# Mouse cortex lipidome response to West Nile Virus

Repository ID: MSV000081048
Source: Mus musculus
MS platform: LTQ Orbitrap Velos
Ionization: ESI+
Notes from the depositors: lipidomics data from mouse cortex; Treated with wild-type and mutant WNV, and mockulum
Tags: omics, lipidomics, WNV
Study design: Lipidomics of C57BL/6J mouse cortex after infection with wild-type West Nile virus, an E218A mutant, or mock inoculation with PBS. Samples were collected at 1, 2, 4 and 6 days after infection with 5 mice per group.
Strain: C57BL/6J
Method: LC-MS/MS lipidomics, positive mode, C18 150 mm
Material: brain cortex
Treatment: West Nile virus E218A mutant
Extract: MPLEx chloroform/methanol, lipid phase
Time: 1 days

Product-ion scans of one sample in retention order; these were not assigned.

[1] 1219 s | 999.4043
mz:
455.138,511.149,887.247,943.253
Abundance:
23.56,100.00,3.28,20.63

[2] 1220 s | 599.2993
mz:
273.340,299.298,348.940,475.403,476.212,512.147,543.500,552.503,557.408,581.268
Abundance:
16.47,18.65,14.24,100.00,15.66,24.91,33.50,23.28,19.10,41.45

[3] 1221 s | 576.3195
mz:
111.044,119.085,133.065,135.080,263.127
Abundance:
2.04,100.00,14.82,2.92,15.97

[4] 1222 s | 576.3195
mz:
234.982,313.295,326.312,339.325,433.251,491.239,529.455,531.334,557.702,558.456
Abundance:
17.33,18.82,14.77,34.80,13.92,34.60,17.90,100.00,26.33,65.52

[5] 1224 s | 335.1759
mz:
192.979,215.042,223.011,243.244,269.261,271.264,273.250,277.059,279.073,317.072
Abundance:
10.77,8.60,15.44,100.00,17.66,53.42,10.58,10.50,95.26,10.13

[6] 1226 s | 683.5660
mz:
172.035,194.984,209.961,277.160,294.257,311.294,625.551,627.316,638.307,665.497
Abundance:
38.03,21.58,24.59,29.27,99.85,28.40,100.00,29.34,58.96,38.63

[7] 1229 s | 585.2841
mz:
283.301,339.290,522.311,527.487,540.393,549.847,566.629,567.430,568.383,576.934
Abundance:
15.94,33.53,31.42,18.98,46.09,15.44,46.09,100.00,77.75,15.96

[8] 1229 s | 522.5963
mz:
104.107,159.065,184.073,266.284,364.260,522.596
Abundance:
2.01,17.43,6.25,4.06,5.64,100.00

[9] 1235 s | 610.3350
mz:
149.045,221.084,255.231,281.051,283.263,285.009,299.061,311.294,355.069,425.326
Abundance:
16.65,28.12,17.93,11.33,94.87,31.74,17.38,15.59,100.00,95.12

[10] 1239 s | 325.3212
mz:
97.098,185.180,212.934,235.287,251.202,253.207,267.244,280.326,307.222,308.180
Abundance:
4.61,5.24,8.25,11.73,5.43,100.00,11.23,34.77,42.70,5.30

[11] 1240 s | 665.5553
mz:
184.113,309.291,310.147,311.297,312.181,553.693,607.516,647.363,648.309,656.785
Abundance:
80.10,100.00,91.44,70.40,55.50,38.54,74.52,99.41,45.30,42.04

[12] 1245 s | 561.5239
mz:
246.239,263.247,264.207,265.210,280.216,281.216,282.233,364.312,365.280,543.465
Abundance:
8.92,7.57,15.26,8.35,59.47,100.00,48.80,12.08,21.22,6.47

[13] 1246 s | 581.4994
mz:
184.073,314.275,320.243,337.023,393.085,440.344,469.113,525.178,526.181,581.503
Abundance:
89.41,24.49,34.29,33.65,55.06,23.80,23.08,100.00,23.22,32.29

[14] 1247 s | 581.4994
mz:
184.035,314.257,440.331,441.419,455.316,521.287,525.179,526.209,545.399,563.383
Abundance:
11.11,10.09,32.77,17.29,12.47,9.97,100.00,16.41,8.08,69.53

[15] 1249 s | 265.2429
mz:
108.015,109.104,113.023,135.056,137.174,139.062,151.138,164.167,223.099,247.240
Abundance:
5.43,12.35,6.63,10.91,14.70,8.28,13.26,10.84,5.51,100.00

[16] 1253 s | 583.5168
mz:
133.085,142.027,175.060,255.230,266.979,283.263,342.309,442.324,473.145,474.152
Abundance:
9.00,12.59,13.87,11.98,17.15,15.17,21.40,71.19,100.00,16.64

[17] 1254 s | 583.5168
mz:
141.895,266.980,341.156,442.393,443.521,473.087,523.399,527.148,547.221,565.305
Abundance:
9.21,15.07,8.88,100.00,35.44,69.44,9.70,10.67,12.98,76.70

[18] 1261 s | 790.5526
mz:
184.056,341.238,464.468,524.457,605.558,649.489,730.596,731.642,747.457,772.536
Abundance:
7.97,9.35,9.06,21.38,21.90,36.35,8.11,9.30,15.40,100.00

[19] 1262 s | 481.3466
mz:
167.946,197.091,249.195,263.182,342.141,409.415,421.234,421.877,444.679,463.271
Abundance:
39.30,12.42,12.64,12.87,24.62,20.75,100.00,17.92,16.83,19.43

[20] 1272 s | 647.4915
mz:
184.073,194.114,206.115,220.130,280.152,318.240,350.230,367.195,368.197,647.494
Abundance:
31.15,17.79,12.24,28.74,100.00,14.84,14.66,32.74,41.65,57.76

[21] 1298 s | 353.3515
mz:
183.095,203.209,209.023,263.267,281.266,300.082,307.178,317.354,335.238,336.257
Abundance:
14.96,8.13,11.55,10.95,69.26,8.75,9.90,20.11,100.00,32.32

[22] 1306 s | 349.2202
mz:
149.127,193.023,206.114,208.035,237.299,265.193,266.139,275.290,331.090,332.247
Abundance:
6.77,5.53,4.97,45.80,6.17,12.44,34.18,5.91,5.05,100.00

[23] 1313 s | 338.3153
mz:
223.094,240.238,251.074,278.235,293.292,295.016,303.238,320.219,321.316,321.952
Abundance:
27.00,23.86,20.64,41.65,21.88,27.69,47.02,100.00,92.77,27.54

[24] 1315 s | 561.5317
mz:
245.210,263.329,280.204,281.191,282.336,311.224,491.322,503.343,543.430,544.432
Abundance:
8.33,10.25,100.00,20.05,60.87,6.89,10.19,12.46,31.83,22.52

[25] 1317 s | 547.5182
mz:
268.205,280.178,305.099,311.206,341.316,487.307,488.320,489.363,529.375,530.478
Abundance:
13.45,25.63,10.75,8.23,8.56,31.88,100.00,8.29,31.15,39.55

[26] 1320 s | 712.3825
mz:
591.242,622.497,627.276,654.301,656.659,669.445,680.833,693.639,694.446,703.372
Abundance:
2.65,3.12,3.99,100.00,3.22,4.27,4.11,4.21,8.23,26.22

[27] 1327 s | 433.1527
mz:
223.090,244.996,279.089,318.934,320.931,321.902,322.868,377.053,415.257,416.406
Abundance:
9.74,13.42,18.49,11.26,98.58,9.95,44.97,100.00,11.93,12.54

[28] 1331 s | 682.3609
mz:
393.085,525.180,581.242,637.304
Abundance:
3.42,17.29,100.00,47.44

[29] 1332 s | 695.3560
mz:
311.220,555.602,583.582,609.467,633.488,637.339,638.520,678.059,678.694,679.403
Abundance:
100.00,7.65,11.36,10.60,6.91,34.69,16.82,16.17,15.08,25.44

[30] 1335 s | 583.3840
mz:
337.023,338.026,339.028,393.085,394.089,395.091,470.120,471.123,526.183,527.186
Abundance:
15.57,18.18,15.95,12.68,28.44,32.50,11.23,19.75,25.33,100.00

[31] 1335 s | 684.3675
mz:
106.851,413.035,469.092,525.150,526.186,527.186,582.247,583.248,638.304,639.311
Abundance:
3.52,4.33,4.66,4.55,12.43,16.96,31.15,100.00,6.14,51.81

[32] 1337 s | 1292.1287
mz:
660.270,974.473,1274.737
Abundance:
8.78,100.00,17.90

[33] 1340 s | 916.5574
mz:
184.074,393.085,469.123,525.181,581.242,637.304
Abundance:
4.07,4.17,2.88,23.77,100.00,28.59

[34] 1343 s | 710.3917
mz:
247.150,333.251,444.131,463.270,499.597,527.206,612.460,629.722,651.628,692.680
Abundance:
9.31,18.29,100.00,33.43,35.98,41.41,37.76,28.59,25.94,41.57

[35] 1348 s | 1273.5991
mz:
525.207,581.262,637.323
Abundance:
15.01,31.01,100.00

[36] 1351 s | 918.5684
mz:
184.073,393.085,525.179,526.183,581.241,582.245,583.248,637.303,638.306,639.309
Abundance:
19.06,7.98,31.59,7.24,100.00,43.53,36.40,26.93,13.48,10.34

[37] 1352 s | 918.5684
mz:
508.509,578.054,720.288,751.454,782.516,783.525,801.438,820.634,832.544,910.634
Abundance:
28.51,52.20,70.22,30.43,66.79,22.61,30.35,57.77,52.36,100.00

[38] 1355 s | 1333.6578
mz:
696.586,862.775,1015.414,1074.562,1276.084,1277.926,1278.956,1279.889,1304.311,1316.046
Abundance:
9.47,13.42,44.53,11.96,27.95,66.02,100.00,49.17,14.70,25.17

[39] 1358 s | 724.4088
mz:
499.187,522.450,599.766,627.624,643.693,665.563,682.280,705.444,706.431,707.371
Abundance:
16.34,17.86,18.48,41.92,20.68,23.22,55.27,32.95,100.00,79.96

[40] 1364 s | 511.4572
mz:
230.116,255.101,340.397,341.384,433.939,451.268,453.195,476.126,493.303,494.444
Abundance:
100.00,9.26,8.07,10.62,7.36,17.21,10.03,7.74,64.73,11.62

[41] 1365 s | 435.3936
mz:
154.040,171.084,322.884,400.280,417.317,418.340
Abundance:
43.07,100.00,2.00,3.67,6.21,80.91

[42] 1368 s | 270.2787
mz:
136.048,150.158,158.120,184.198,197.143,200.055,216.212,234.277,252.226,253.206
Abundance:
5.31,3.96,100.00,3.69,3.80,5.48,49.65,3.64,15.37,9.17

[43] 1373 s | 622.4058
mz:
184.058,237.027,431.942,537.318,549.008,560.029,565.030,566.334,594.801,613.529
Abundance:
100.00,21.23,52.75,35.95,31.86,37.56,17.27,27.95,22.67,25.91

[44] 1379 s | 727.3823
mz:
104.106,133.086,184.073,219.174,227.197,311.289,369.181,557.207,613.267,669.329
Abundance:
5.84,6.85,58.64,18.42,6.05,5.31,39.77,14.01,74.32,100.00

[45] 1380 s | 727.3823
mz:
490.437,628.482,629.408,667.496,668.396,669.399,684.563,690.583,708.721,709.764
Abundance:
5.66,9.28,8.22,13.61,8.78,100.00,6.20,6.35,28.22,9.92

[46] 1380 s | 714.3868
mz:
181.026,184.073,245.093,283.109,283.263,313.120,369.182,557.206,613.268,669.331
Abundance:
3.61,2.30,2.45,4.06,4.54,10.38,52.73,30.03,100.00,99.41

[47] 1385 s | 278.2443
mz:
137.090,232.206,243.230,260.132,261.238
Abundance:
12.49,19.17,100.00,12.43,62.21

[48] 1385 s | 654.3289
mz:
283.277,297.989,311.360,326.875,512.325,526.300,595.446,598.556,617.645,637.774
Abundance:
29.65,70.49,57.11,26.59,23.84,23.23,33.35,100.00,26.94,80.40

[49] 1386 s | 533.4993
mz:
121.091,325.322,349.271,361.294,435.697,445.164,490.351,502.786,515.522,533.499
Abundance:
2.51,2.62,5.80,2.51,3.05,2.84,2.34,4.28,11.59,100.00

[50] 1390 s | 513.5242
mz:
256.211,257.212,258.212
Abundance:
53.08,100.00,55.32

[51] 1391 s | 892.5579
mz:
184.073,256.263,257.267,393.084,525.180,581.241,636.287,637.301,709.463,833.458
Abundance:
45.87,31.18,7.86,6.98,28.66,100.00,8.08,36.96,13.90,3.68

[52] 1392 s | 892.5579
mz:
608.251,636.571,637.287,709.498,751.539,832.843,833.621,849.631,856.550,874.604
Abundance:
7.15,9.09,81.88,12.55,23.05,14.12,100.00,8.96,8.84,96.73

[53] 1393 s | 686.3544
mz:
184.073,227.200,230.117,341.304,346.105,402.131,420.140,545.383,571.404,668.392
Abundance:
100.00,6.18,4.79,8.18,4.63,6.29,5.03,4.42,6.20,10.90

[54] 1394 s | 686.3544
mz:
184.052,248.136,430.050,502.516,545.404,586.471,589.618,644.429,668.445,669.463
Abundance:
40.82,9.25,10.10,8.35,23.03,10.61,8.44,9.10,28.21,100.00

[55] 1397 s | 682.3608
mz:
539.785,541.508,566.531,584.637,637.401,638.572,651.453,663.678,664.503,665.407
Abundance:
24.40,69.69,33.03,26.53,27.48,23.50,25.93,25.95,100.00,29.42

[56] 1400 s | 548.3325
mz:
264.227,282.065,311.337,341.336,342.154,489.417,530.423
Abundance:
2.01,4.94,3.16,100.00,2.37,2.05,4.44

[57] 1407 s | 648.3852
mz:
289.847,313.387,327.241,363.961,550.559,564.587,605.178,630.173,631.215,648.380
Abundance:
3.23,3.37,3.78,9.89,3.42,5.47,8.46,8.38,13.56,100.00

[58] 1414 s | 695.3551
mz:
255.157,309.326,311.280,341.347,350.992,468.466,571.436,636.276,676.612,677.638
Abundance:
23.63,60.29,100.00,31.34,22.32,31.32,25.35,28.20,36.24,24.25

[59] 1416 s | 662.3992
mz:
293.198,487.538,521.486,600.234,602.104,603.205,606.182,619.667,644.680,645.963
Abundance:
27.66,26.92,100.00,29.04,24.41,20.84,16.18,35.00,47.50,17.12

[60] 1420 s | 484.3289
mz:
95.086,109.101,155.010,184.074,310.310,312.316,341.304,342.307,343.311
Abundance:
2.64,2.28,3.98,2.09,2.59,4.30,26.29,20.67,100.00
